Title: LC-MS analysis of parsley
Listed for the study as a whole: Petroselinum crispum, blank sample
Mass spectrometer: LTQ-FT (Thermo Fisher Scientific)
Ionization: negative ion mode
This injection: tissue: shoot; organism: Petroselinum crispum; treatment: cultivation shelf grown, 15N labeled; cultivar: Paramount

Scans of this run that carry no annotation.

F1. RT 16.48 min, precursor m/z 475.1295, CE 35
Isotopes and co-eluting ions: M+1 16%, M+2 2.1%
240.8010[1475], 341.9759[10000], 348.0931[651], 368.8782[2131], 372.2924[778], 378.0199[2649], 429.7546[1528], 440.4630[1213], 457.7849[783], 458.8446[4739]

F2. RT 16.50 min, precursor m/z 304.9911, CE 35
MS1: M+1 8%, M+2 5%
114.9379[618], 132.9445[10000], 245.0882[231]

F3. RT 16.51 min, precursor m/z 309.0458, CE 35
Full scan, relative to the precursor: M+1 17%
114.9217[487], 129.0443[553], 133.0124[10000], 145.0792[219], 161.0927[379], 175.0401[1570], 179.0187[341], 181.1213[294], 213.0551[216], 257.1110[4263], 275.0767[4722], 291.0444[6006]

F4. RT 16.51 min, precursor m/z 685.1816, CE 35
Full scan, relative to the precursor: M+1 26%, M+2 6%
217.1069[256], 303.0446[715], 321.0651[932], 342.9587[3308], 345.1854[542], 363.1235[518], 521.1452[1658], 539.1562[463], 581.2117[2177], 625.3326[1001], 667.2309[10000]

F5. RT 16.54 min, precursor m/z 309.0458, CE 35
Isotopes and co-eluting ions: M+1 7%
114.9041[682], 129.0081[917], 132.9834[10000], 145.0196[450], 161.0156[504], 175.0272[1636], 178.9702[584], 181.0251[498], 213.1467[322], 256.1850[312], 257.0818[4199], 274.1273[437], 275.1656[4426], 290.9931[5732]

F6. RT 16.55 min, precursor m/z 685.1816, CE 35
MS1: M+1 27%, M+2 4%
217.1347[252], 303.0474[756], 321.1464[456], 343.0430[2383], 344.9896[632], 363.0347[597], 479.1587[240], 521.2742[1774], 539.0666[542], 581.2857[1792], 625.2203[1558], 667.1993[10000]

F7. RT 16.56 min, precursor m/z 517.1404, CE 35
175.0917[3831], 227.1339[2075], 342.9769[2350], 344.8531[3391], 382.8924[7183], 424.8849[2018], 455.1224[1354], 457.2013[1299], 473.1402[4556], 498.9929[10000]

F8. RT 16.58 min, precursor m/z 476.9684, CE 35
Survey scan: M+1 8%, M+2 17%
305.0816[10000], 343.0662[4424]

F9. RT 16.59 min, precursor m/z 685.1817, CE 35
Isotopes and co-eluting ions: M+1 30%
216.8654[284], 303.0240[534], 321.0273[269], 343.0546[3169], 345.0015[688], 363.2312[556], 521.2109[2090], 539.1575[807], 581.2112[2040], 625.2915[1298], 667.2061[10000]

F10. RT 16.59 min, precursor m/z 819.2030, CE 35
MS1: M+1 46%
604.9587[204], 642.9296[490], 647.2235[10000]

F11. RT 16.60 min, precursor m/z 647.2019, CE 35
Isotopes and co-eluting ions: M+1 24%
245.0456[349], 263.0571[218], 265.1829[1207], 283.2014[817], 305.0919[1682], 329.0395[224], 379.2160[352], 397.2764[1376], 415.2910[2603], 471.0336[243], 485.2035[215], 511.2079[574], 513.0389[770], 529.2981[400], 555.1501[674], 561.2891[239], 573.3029[742], 586.3997[665], 587.2864[6382], 597.0717[651], 605.2820[10000], 615.3792[6045], 629.4622[529]

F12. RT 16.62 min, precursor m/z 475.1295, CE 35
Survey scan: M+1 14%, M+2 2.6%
132.9710[10000], 245.2817[573], 303.0752[1105], 311.2664[981], 312.2533[1418], 345.2127[1147], 346.8754[1493], 358.9221[3376], 371.0145[4375], 385.1639[2568], 403.0221[845], 413.0917[6436], 455.2152[2297], 457.0449[7451]

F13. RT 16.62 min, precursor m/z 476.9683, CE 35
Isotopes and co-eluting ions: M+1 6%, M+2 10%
305.0450[10000], 343.1045[4800]

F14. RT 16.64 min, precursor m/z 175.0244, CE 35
58.9796[211], 70.9604[736], 84.9920[382], 100.9464[319], 112.8860[681], 114.9011[10000], 126.9511[233], 130.9255[346]

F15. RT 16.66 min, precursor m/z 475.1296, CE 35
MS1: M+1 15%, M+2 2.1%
132.9981[10000], 179.0082[543], 186.8984[1231], 201.0963[3364], 294.9757[574], 302.9700[3125], 307.2594[1646], 341.3038[3376], 370.9699[1957], 394.9919[3262], 410.9667[1376], 415.1841[4194], 420.8465[460], 431.3751[2900], 438.7542[268]

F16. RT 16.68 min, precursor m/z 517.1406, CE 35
175.1332[3455], 325.3534[1479], 337.0645[3076], 345.1525[2625], 381.1395[938], 383.0082[10000], 400.8738[1993], 405.0911[2061], 419.2302[2106], 429.1876[4424], 437.3979[768], 474.5151[1118], 476.1502[938]

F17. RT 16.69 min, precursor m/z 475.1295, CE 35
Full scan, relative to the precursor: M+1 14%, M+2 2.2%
132.9903[10000], 307.3103[2595], 333.1508[480], 341.2793[1262], 358.9818[441], 387.2633[1429], 402.9952[657], 414.9204[2305], 429.7744[1399], 431.2976[251], 457.1046[6260]

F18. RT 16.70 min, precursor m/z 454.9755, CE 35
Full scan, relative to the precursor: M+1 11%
320.9905[10000]

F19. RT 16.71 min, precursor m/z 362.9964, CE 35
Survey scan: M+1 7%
110.9759[382], 133.0187[238], 172.9991[250], 191.0329[10000], 303.0551[2883], 319.1805[238], 344.9383[438]

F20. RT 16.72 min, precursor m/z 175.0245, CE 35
58.9842[247], 70.9958[696], 72.9632[239], 84.9911[401], 86.8741[258], 100.9361[255], 112.9991[881], 114.9127[10000], 130.9397[302]

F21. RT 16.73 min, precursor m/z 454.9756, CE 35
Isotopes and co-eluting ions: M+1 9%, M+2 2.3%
320.9994[10000]

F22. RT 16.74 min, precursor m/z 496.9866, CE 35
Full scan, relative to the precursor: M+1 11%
305.1322[251], 321.1047[1938], 325.1856[1015], 359.1042[301], 363.0099[10000]

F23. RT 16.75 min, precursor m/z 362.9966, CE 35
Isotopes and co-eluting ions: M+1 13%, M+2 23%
110.9505[381], 132.9980[223], 172.9927[222], 191.0704[10000], 233.0304[255], 303.0081[3574], 319.0396[251], 345.0454[307]

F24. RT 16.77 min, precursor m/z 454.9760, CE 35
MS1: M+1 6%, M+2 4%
321.0709[10000], 350.9981[211]

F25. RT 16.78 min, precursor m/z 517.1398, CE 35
267.2064[3967], 337.3984[3613], 343.2336[3228], 344.8380[6699], 383.0554[10000], 401.0509[3889], 412.8435[3059], 417.3658[5928], 471.2594[2678], 498.3736[3411], 499.1913[6079]

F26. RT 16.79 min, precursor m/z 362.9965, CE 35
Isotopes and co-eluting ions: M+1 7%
110.8793[344], 132.9692[388], 172.9793[341], 190.9888[10000], 302.9618[2593], 345.1004[233]

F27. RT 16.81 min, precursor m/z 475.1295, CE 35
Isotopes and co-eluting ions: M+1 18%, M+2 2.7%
133.9979[1609], 186.9901[2321], 327.8918[517], 341.9943[2172], 360.0133[1940], 372.3600[1543], 389.9840[1000], 414.1601[1583], 417.8785[1581], 431.6685[3967], 457.9112[10000]

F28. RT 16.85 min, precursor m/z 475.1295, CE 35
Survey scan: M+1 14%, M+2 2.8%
309.0749[1648], 333.9728[1249], 378.1207[8374], 456.3053[1971], 458.1931[10000]

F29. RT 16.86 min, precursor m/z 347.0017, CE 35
115.0371[595], 133.0373[958], 175.0432[10000], 191.0137[762], 313.0833[238], 328.9644[383]

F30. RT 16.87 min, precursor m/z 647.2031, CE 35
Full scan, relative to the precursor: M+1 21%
245.0733[771], 247.2461[388], 265.1493[2805], 283.2358[596], 305.0828[920], 359.3688[242], 379.1433[1124], 397.2889[1699], 415.2333[3931], 454.9557[444], 457.2205[938], 475.2269[235], 513.1016[1833], 514.4168[225], 529.4501[1123], 537.2603[365], 543.0620[262], 555.3088[662], 567.3621[327], 573.2092[1379], 587.3777[7407], 597.3420[230], 605.3426[10000], 615.2809[4834]

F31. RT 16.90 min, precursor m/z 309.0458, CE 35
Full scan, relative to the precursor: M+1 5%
114.9283[482], 128.9922[715], 132.9899[10000], 145.0832[739], 160.9736[536], 174.9283[1707], 179.1030[803], 181.0342[660], 213.1131[321], 214.9768[205], 256.2491[461], 257.1258[6460], 274.3280[938], 275.1157[7256], 291.0490[6240]

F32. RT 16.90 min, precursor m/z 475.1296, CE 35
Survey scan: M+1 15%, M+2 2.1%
303.0713[1218], 341.9348[10000], 347.6631[2925], 348.2746[1628], 378.2293[6216], 387.4320[1160], 395.3180[2274], 400.0911[2050], 413.8244[1394], 432.0279[2930], 458.0023[5405]

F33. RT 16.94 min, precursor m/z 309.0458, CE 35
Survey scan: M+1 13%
114.8716[511], 128.9604[767], 132.8965[10000], 145.0408[752], 160.9385[815], 175.0278[1360], 178.9901[662], 181.0103[640], 213.0914[338], 215.0725[265], 256.1770[707], 257.1431[6709], 275.0934[6816], 291.0117[7710]

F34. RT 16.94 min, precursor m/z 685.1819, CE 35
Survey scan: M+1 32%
217.0003[275], 321.1416[435], 342.9731[2131], 345.0627[773], 362.9586[466], 521.2524[1984], 539.1574[811], 581.2661[1904], 625.2316[1182], 667.2518[10000]

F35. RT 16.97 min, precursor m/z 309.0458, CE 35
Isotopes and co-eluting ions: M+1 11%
114.8976[627], 129.0225[708], 132.9171[10000], 145.0248[666], 160.9954[1031], 175.0530[1455], 178.9675[977], 181.0392[771], 213.1812[322], 257.0655[7295], 275.0602[7607], 291.0689[6250]

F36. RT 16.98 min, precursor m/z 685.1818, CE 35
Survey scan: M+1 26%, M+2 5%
303.1276[615], 321.0980[608], 342.9825[1720], 345.0615[582], 363.0630[468], 521.2568[2195], 539.1177[378], 550.9001[459], 581.3153[1879], 625.2316[1564], 667.2870[10000]

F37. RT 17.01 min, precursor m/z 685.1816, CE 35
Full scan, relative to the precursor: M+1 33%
303.1183[417], 321.1199[620], 342.9009[1860], 344.9436[782], 363.0843[442], 479.3524[239], 521.2654[1572], 539.0903[796], 581.3226[1517], 625.1707[1176], 667.2055[10000]

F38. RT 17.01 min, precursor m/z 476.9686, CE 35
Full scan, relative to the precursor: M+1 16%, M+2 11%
305.0871[10000], 341.2621[246], 343.0851[5645]

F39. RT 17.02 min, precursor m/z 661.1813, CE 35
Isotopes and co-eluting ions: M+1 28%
393.1279[636], 403.1075[305], 411.1819[380], 421.1677[286], 429.3789[217], 435.1902[246], 453.3295[688], 471.2897[7119], 495.2399[270], 513.2894[1471], 549.3824[225], 567.2449[1005], 585.2484[4580], 601.4599[794], 619.2695[593], 629.3153[10000], 643.3572[2515]

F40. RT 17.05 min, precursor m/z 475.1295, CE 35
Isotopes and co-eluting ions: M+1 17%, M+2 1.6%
132.9906[6880], 179.9160[401], 205.1745[1170], 255.1522[823], 280.8697[2515], 299.0292[2769], 300.7034[1252], 303.1134[2683], 316.7650[458], 326.8797[654], 332.9325[595], 335.1909[325], 341.2193[3872], 347.0616[4292], 359.1262[2827], 370.9429[5640], 385.1080[10000], 413.1104[1091], 429.0218[994], 431.0318[2776], 456.8738[2433]
